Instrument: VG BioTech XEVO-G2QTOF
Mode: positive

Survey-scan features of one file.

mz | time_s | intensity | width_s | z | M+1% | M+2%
163.941 | 3 | 5.8e2 | 1 | - | - | -
182.983 | 4 | 4.7e2 | 1 | - | - | -
159.971 | 4 | 4.4e2 | 2 | - | - | -
184.986 | 5 | 3.8e2 | 2 | - | - | -
182.986 | 5 | 6.7e2 | 6 | - | - | -
159.971 | 6 | 3.8e2 | 1 | - | - | -
182.990 | 6 | 4.1e2 | 1 | - | - | -
113.964 | 7 | 7.2e2 | 8 | - | - | -
118.943 | 8 | 5.1e2 | 4 | - | - | -
143.960 | 8 | 4.6e2 | 4 | - | - | -
159.968 | 10 | 5.3e2 | 3 | - | - | -
117.935 | 10 | 4.0e2 | 3 | - | - | -
182.988 | 11 | 5.5e2 | 1 | - | - | -
163.941 | 11 | 6.0e2 | 4 | - | - | -
143.960 | 14 | 4.3e2 | 1 | - | - | -
182.985 | 15 | 5.2e2 | 6 | - | - | -
118.943 | 15 | 5.1e2 | 2 | - | - | -
143.957 | 16 | 4.9e2 | 1 | - | - | -
159.968 | 16 | 5.0e2 | 2 | - | - | -
182.984 | 18 | 5.9e2 | 1 | - | - | -
117.935 | 18 | 4.1e2 | 3 | - | - | -
135.946 | 18 | 9.2e2 | 10 | 1 | 12 | -
182.984 | 19 | 5.0e2 | 1 | - | - | -
159.967 | 19 | 5.2e2 | 2 | - | - | -
158.003 | 19 | 3.7e2 | 1 | - | - | -
182.990 | 21 | 5.8e2 | 1 | - | - | -
118.947 | 21 | 4.4e2 | 1 | - | - | -
128.953 | 21 | 8.0e2 | 1 | - | - | -
163.942 | 22 | 5.4e2 | 3 | - | - | -
113.964 | 22 | 6.8e2 | 8 | - | - | -
145.930 | 22 | 4.2e2 | 1 | - | - | -
158.003 | 23 | 3.9e2 | 4 | - | - | -
158.006 | 23 | 3.8e2 | 1 | - | - | -
182.986 | 23 | 5.5e2 | 1 | - | - | -
143.960 | 23 | 5.2e2 | 2 | - | - | -
159.966 | 24 | 4.1e2 | 4 | - | - | -
135.950 | 24 | 5.2e2 | 1 | - | - | -
113.964 | 25 | 6.2e2 | 8 | - | - | -
163.940 | 26 | 5.1e2 | 1 | - | - | -
182.986 | 26 | 5.4e2 | 1 | - | - | -
163.943 | 27 | 3.6e2 | 1 | - | - | -
182.986 | 27 | 4.4e2 | 1 | - | - | -
128.953 | 28 | 6.4e2 | 2 | - | - | -
163.941 | 28 | 5.5e2 | 4 | - | - | -
182.984 | 28 | 4.9e2 | 2 | 1 | 14 | -
118.944 | 29 | 4.4e2 | 5 | - | - | -
186.957 | 29 | 8.1e2 | 1 | - | - | -
159.969 | 29 | 4.1e2 | 1 | - | - | -
145.933 | 29 | 3.6e2 | 2 | - | - | -
128.951 | 30 | 8.5e2 | 9 | 1 | 13 | -
158.003 | 30 | 4.0e2 | 4 | - | - | -
143.960 | 30 | 3.9e2 | 2 | - | - | -
186.955 | 32 | 6.3e2 | 1 | - | - | -
186.957 | 34 | 9.3e2 | 6 | - | - | -
158.003 | 34 | 4.7e2 | 1 | - | - | -
113.967 | 35 | 4.1e2 | 2 | - | - | -
117.934 | 35 | 3.9e2 | 1 | - | - | -
163.941 | 35 | 4.8e2 | 3 | - | - | -
143.957 | 36 | 4.2e2 | 1 | - | - | -
182.985 | 36 | 5.3e2 | 1 | - | - | -
159.968 | 37 | 4.1e2 | 1 | 1 | 15 | -
186.957 | 38 | 8.3e2 | 6 | - | - | -
113.962 | 38 | 4.6e2 | 0 | - | - | -
145.930 | 39 | 3.8e2 | 1 | - | - | -
143.960 | 39 | 4.2e2 | 5 | - | - | -
113.964 | 40 | 6.5e2 | 3 | - | - | -
159.966 | 40 | 3.8e2 | 3 | - | - | -
184.988 | 40 | 3.9e2 | 1 | - | - | -
118.940 | 41 | 4.1e2 | 3 | - | - | -
182.984 | 41 | 4.8e2 | 1 | - | - | -
118.944 | 41 | 3.9e2 | 2 | - | - | -
134.000 | 43 | 8.6e2 | 3 | - | - | -
203.976 | 43 | 6.5e2 | 1 | - | - | -
88.990 | 43 | 6.2e2 | 3 | - | - | -
296.940 | 43 | 4.5e2 | 1 | - | - | -
286.959 | 43 | 5.2e2 | 1 | - | - | -
204.968 | 43 | 4.2e2 | 3 | - | - | -
410.924 | 44 | 8.6e2 | 4 | - | - | -
87.994 | 44 | 7.0e2 | 3 | - | - | -
149.954 | 44 | 6.0e2 | 4 | - | - | -
82.014 | 44 | 5.9e2 | 1 | - | - | -
524.911 | 44 | 4.5e2 | 1 | - | - | -
288.955 | 44 | 4.2e2 | 2 | - | - | -
412.921 | 44 | 7.7e2 | 1 | - | - | -
82.537 | 44 | 6.2e2 | 3 | - | - | -
157.015 | 44 | 4.7e2 | 3 | - | - | -
452.896 | 44 | 4.4e2 | 1 | - | - | -
498.899 | 44 | 4.3e2 | 2 | - | - | -
288.962 | 44 | 3.9e2 | 1 | - | - | -
219.982 | 44 | 3.6e2 | 1 | - | - | -
639.886 | 44 | 9.3e2 | 3 | - | - | -
106.004 | 44 | 4.6e2 | 4 | - | - | -
240.923 | 44 | 3.7e2 | 1 | - | - | -
411.925 | 44 | 7.9e2 | 2 | - | - | -
73.532 | 44 | 6.1e2 | 2 | - | - | -
525.908 | 44 | 4.9e2 | 1 | - | - | -
240.919 | 44 | 4.9e2 | 3 | - | - | -
642.874 | 44 | 4.9e2 | 1 | - | - | -
227.987 | 44 | 3.7e2 | 2 | - | - | -
94.045 | 44 | 8.4e2 | 5 | - | - | -
638.876 | 44 | 8.4e2 | 1 | - | - | -
116.986 | 44 | 6.6e2 | 3 | - | - | -
498.906 | 44 | 3.6e2 | 1 | - | - | -
412.933 | 44 | 5.3e2 | 1 | - | - | -
107.001 | 44 | 5.3e2 | 2 | - | - | -
413.868 | 44 | 4.9e2 | 1 | - | - | -
526.906 | 44 | 4.9e2 | 1 | - | - | -
265.932 | 44 | 4.2e2 | 3 | - | - | -
270.955 | 44 | 5.6e2 | 1 | - | - | -
639.903 | 44 | 4.0e2 | 1 | - | - | -
115.989 | 45 | 6.8e2 | 3 | - | - | -
314.955 | 45 | 5.7e2 | 2 | - | - | -
524.903 | 45 | 5.2e2 | 2 | - | - | -
68.982 | 45 | 7.4e2 | 3 | - | - | -
286.963 | 45 | 5.7e2 | 2 | - | - | -
411.917 | 45 | 5.4e2 | 1 | - | - | -
243.001 | 45 | 4.5e2 | 2 | - | - | -
265.015 | 45 | 5.5e2 | 2 | - | - | -
220.983 | 45 | 4.3e2 | 4 | - | - | -
158.960 | 45 | 4.0e2 | 1 | - | - | -
413.922 | 45 | 3.9e2 | 2 | - | - | -
73.533 | 45 | 7.5e2 | 0 | - | - | -
286.958 | 45 | 7.0e2 | 2 | - | - | -
296.946 | 45 | 6.3e2 | 2 | - | - | -
88.993 | 45 | 5.9e2 | 1 | - | - | -
642.884 | 45 | 5.1e2 | 1 | - | - | -
242.917 | 45 | 3.9e2 | 2 | 1 | 18 | -
134.997 | 45 | 8.2e2 | 4 | - | - | -
643.875 | 45 | 3.9e2 | 1 | 1 | 42 | -
450.904 | 45 | 3.6e2 | 1 | - | - | -
413.873 | 45 | 4.9e2 | 1 | - | - | -
410.933 | 45 | 4.5e2 | 1 | - | - | -
82.016 | 45 | 5.2e2 | 2 | - | - | -
219.986 | 45 | 4.3e2 | 1 | - | - | -
496.902 | 45 | 3.7e2 | 1 | - | - | -
226.992 | 45 | 6.7e2 | 1 | - | - | -
412.913 | 45 | 4.1e2 | 1 | - | - | -
314.961 | 46 | 5.4e2 | 2 | - | - | -
638.879 | 46 | 4.6e2 | 1 | - | - | -
263.935 | 46 | 6.9e2 | 3 | - | - | -
640.891 | 46 | 6.8e2 | 1 | - | - | -
382.921 | 46 | 9.7e2 | 1 | - | - | -
115.991 | 46 | 6.0e2 | 1 | - | - | -
288.955 | 46 | 4.6e2 | 1 | - | - | -
151.950 | 46 | 3.8e2 | 1 | - | - | -
218.981 | 46 | 5.6e2 | 1 | - | - | -
296.941 | 46 | 4.2e2 | 1 | - | - | -
156.011 | 46 | 9.9e2 | 1 | - | - | -
146.167 | 46 | 8.4e2 | 1 | - | - | -
226.987 | 46 | 3.9e2 | 1 | - | - | -
146.163 | 46 | 6.0e2 | 2 | - | - | -
350.881 | 47 | 8.3e2 | 1 | - | - | -
321.859 | 47 | 4.4e2 | 0 | - | - | -
519.810 | 47 | 4.2e2 | 1 | - | - | -
518.822 | 47 | 3.7e2 | 1 | - | - | -
434.851 | 47 | 5.8e2 | 0 | 1 | 31 | 35
350.892 | 47 | 5.6e2 | 1 | 1 | 24 | -
351.887 | 47 | 4.5e2 | 1 | - | - | -
520.803 | 47 | 5.4e2 | 1 | - | - | -
323.865 | 47 | 6.1e2 | 1 | - | - | -
324.865 | 47 | 4.7e2 | 1 | - | - | -
602.773 | 47 | 4.4e2 | 1 | - | - | -
572.757 | 47 | 8.1e2 | 1 | 1 | 21 | -
740.666 | 47 | 6.0e2 | 1 | - | - | -
742.676 | 47 | 4.4e2 | 1 | - | - | -
406.832 | 47 | 9.2e2 | 1 | - | - | -
112.008 | 47 | 3.6e2 | 1 | - | - | -
740.684 | 47 | 5.7e2 | 1 | - | - | -
574.746 | 47 | 5.5e2 | 1 | - | - | -
406.822 | 47 | 5.4e2 | 1 | - | - | -
658.719 | 47 | 4.5e2 | 1 | - | - | -
572.739 | 47 | 4.5e2 | 1 | - | - | -
908.608 | 47 | 4.0e2 | 1 | - | - | -
572.748 | 48 | 9.9e2 | 1 | - | - | -
964.551 | 48 | 5.1e2 | 0 | - | - | -
574.767 | 48 | 3.6e2 | 1 | - | - | -
489.801 | 48 | 3.6e2 | 1 | - | - | -
1214.413 | 48 | 4.8e2 | 1 | - | - | -
1062.496 | 48 | 4.8e2 | 1 | - | - | -
1414.381 | 48 | 3.8e2 | 1 | - | - | -
459.778 | 48 | 6.5e2 | 1 | - | - | -
1386.369 | 48 | 4.2e2 | 2 | - | - | -
1214.447 | 48 | 3.8e2 | 0 | - | - | -
376.802 | 48 | 7.0e2 | 1 | - | - | -
1386.324 | 48 | 5.0e2 | 2 | - | - | -
1049.514 | 48 | 3.8e2 | 1 | - | - | -
921.555 | 48 | 1.0e3 | 2 | - | - | -
879.580 | 48 | 6.7e2 | 2 | - | - | -
882.565 | 49 | 6.9e2 | 2 | 1 | 23 | -
965.525 | 49 | 6.5e2 | 1 | - | - | -
712.635 | 49 | 4.6e2 | 1 | - | - | -
1298.356 | 49 | 4.2e2 | 1 | - | - | -
1302.373 | 49 | 8.0e2 | 2 | - | - | -
922.571 | 49 | 7.2e2 | 1 | 1 | 51 | -
881.570 | 49 | 5.7e2 | 2 | - | - | -
1383.361 | 49 | 5.7e2 | 1 | - | - | -
1133.427 | 49 | 3.6e2 | 2 | - | - | -
1049.489 | 49 | 8.4e2 | 0 | - | - | -
1217.427 | 49 | 6.4e2 | 1 | - | - | -
1342.371 | 49 | 6.2e2 | 2 | - | - | -
